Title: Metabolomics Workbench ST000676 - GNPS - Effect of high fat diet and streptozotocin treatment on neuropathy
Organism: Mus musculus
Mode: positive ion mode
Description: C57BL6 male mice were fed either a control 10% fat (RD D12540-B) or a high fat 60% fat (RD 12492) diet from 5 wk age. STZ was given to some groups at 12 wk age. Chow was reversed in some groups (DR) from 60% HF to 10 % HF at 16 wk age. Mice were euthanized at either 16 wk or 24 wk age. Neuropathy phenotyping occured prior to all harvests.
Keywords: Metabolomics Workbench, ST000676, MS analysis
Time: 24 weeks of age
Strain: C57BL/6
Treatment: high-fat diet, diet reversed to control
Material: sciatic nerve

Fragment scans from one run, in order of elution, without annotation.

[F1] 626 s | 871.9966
184.072 999
185.076 73
573.485 64
574.497 41
575.502 46
599.505 41
600.496 47
601.503 34
686.617 69
687.638 120
869.907 38

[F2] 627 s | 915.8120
59.063 67
609.866 30
610.872 355
611.879 999
612.885 841
613.891 354
614.893 47
915.812 691

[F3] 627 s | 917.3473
611.878 196
612.884 882
613.890 698
614.895 122
914.412 29
917.344 999

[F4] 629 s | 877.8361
265.252 21
575.500 63
576.505 190
577.516 696
578.520 999
579.523 214
580.528 163
601.521 24
602.523 123
603.531 471
604.536 701
605.541 64
606.545 76
860.772 120

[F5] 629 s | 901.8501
339.289 78
578.522 150
599.503 150
600.506 264
601.516 796
602.520 999
603.532 579
604.535 738
606.550 81
627.535 95
628.538 202
866.768 140
884.776 754
898.927 89

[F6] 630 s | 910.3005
604.540 23
605.838 134
606.850 171
607.855 136
608.862 140
609.851 30
609.873 80
610.878 82
611.884 67
612.892 36
613.897 28
627.543 45
905.758 108
910.302 999

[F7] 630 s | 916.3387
602.521 10
610.871 49
611.879 472
612.885 417
613.892 167
614.896 20
616.536 12
618.555 12
916.341 999

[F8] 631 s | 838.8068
537.481 83
538.491 210
539.493 227
551.501 282
552.506 154
553.509 182
563.501 203
564.507 636
565.509 999
567.537 90
578.525 248
579.522 290
593.539 87
779.629 68

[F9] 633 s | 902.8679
265.252 49
339.290 41
575.503 62
578.523 39
579.526 38
601.519 106
602.523 87
603.533 999
604.546 49
605.542 134
629.548 65
631.564 47
885.788 202
899.935 39

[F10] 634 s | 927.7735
339.290 106
577.518 271
578.523 414
603.534 541
604.538 999
605.550 138
606.553 275
626.522 146
627.534 463
628.538 923
630.554 114
653.545 170
654.556 391
910.795 812

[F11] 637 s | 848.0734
184.072 273
547.473 153
548.470 370
549.500 343
550.493 473
552.507 83
574.483 484
574.517 91
575.500 999
576.507 866
577.513 299
662.612 454
760.605 91
830.747 136

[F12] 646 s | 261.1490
65.041 284
95.087 86
98.976 520
98.986 438
99.977 528
124.022 196
139.998 417
159.976 111
162.125 224
201.054 999
244.106 275

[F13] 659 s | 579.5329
301.141 999
579.533 353

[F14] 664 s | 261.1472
98.975 999
99.976 724
140.007 286
158.999 135
159.033 338
160.004 271
160.043 136
200.053 152
201.062 571

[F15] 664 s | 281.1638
121.028 32
122.032 34
123.033 28
149.023 523
150.026 848
151.028 999
205.085 42
206.089 101
207.092 204
281.165 268

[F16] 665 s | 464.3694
74.097 577
88.112 45
102.122 30
181.014 16
343.002 132
405.092 48
447.118 88
447.140 38
464.372 999

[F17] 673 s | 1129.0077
549.490 15
551.499 13
573.484 101
575.500 77
577.521 81
599.500 49
601.518 51
603.529 37
829.723 49
829.758 12
855.741 303
857.750 12
1112.000 19
1129.012 999

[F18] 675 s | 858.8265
184.072 250
559.547 260
561.557 497
563.568 31
585.559 59
587.576 38
601.531 20
673.593 23
717.671 34
793.551 20
823.673 21
841.810 88
855.940 22
858.825 999

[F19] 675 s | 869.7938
184.073 9
207.993 10
580.533 11
581.541 20
582.542 19
684.603 28
686.626 6
782.586 8
811.584 9
811.656 6
851.901 8
852.699 11
867.009 8
869.784 999

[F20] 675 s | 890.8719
565.564 21
575.503 176
577.510 54
589.551 105
591.568 999
593.585 883
603.540 134
605.542 31
617.584 574
619.604 332
645.616 34
803.558 60
873.823 244

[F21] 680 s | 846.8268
184.072 188
547.470 341
547.548 47
549.487 344
549.563 213
573.486 393
573.561 116
575.504 784
575.572 36
601.517 88
661.614 999
788.614 185
829.732 71
844.011 22

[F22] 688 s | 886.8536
184.072 143
559.546 17
561.569 12
587.574 330
589.524 15
589.591 512
701.638 16
804.538 11
869.832 94
886.858 999

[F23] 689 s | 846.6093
184.072 189
185.075 26
547.474 279
549.486 272
551.504 22
573.488 345
575.498 798
601.520 82
661.612 999
788.612 246
829.721 68
846.607 360

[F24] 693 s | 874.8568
184.073 106
185.075 25
575.502 640
575.573 178
577.516 296
577.590 42
601.517 359
603.533 210
603.604 40
689.643 999
816.658 21
857.765 78

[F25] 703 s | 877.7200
575.504 36
576.506 65
577.515 578
578.522 999
579.534 30
580.537 27
603.535 295
604.538 659
605.546 32
606.554 33
692.653 64
860.778 47

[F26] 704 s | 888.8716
184.073 17
561.560 21
587.581 19
589.520 43
589.594 416
591.608 80
603.535 26
615.610 23
617.619 95
689.642 21
703.664 113
801.543 13
871.851 32
888.874 999

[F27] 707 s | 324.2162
86.099 54
88.116 48
113.059 20
149.021 503
205.084 154
205.096 67
223.107 110
279.156 354
289.199 31
289.246 24
307.161 32
307.200 24
307.223 40
324.219 999

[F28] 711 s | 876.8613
575.503 67
576.507 64
577.518 999
577.590 41
578.520 28
579.530 49
602.521 31
603.533 616
604.539 21
605.546 44
605.625 60
690.647 30
691.651 175
859.774 46

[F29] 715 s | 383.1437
301.140 999
383.145 104

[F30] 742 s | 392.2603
57.072 21
71.087 33
113.132 26
149.023 999
150.026 498
167.033 141
168.037 70
262.152 25
279.159 50
280.162 85
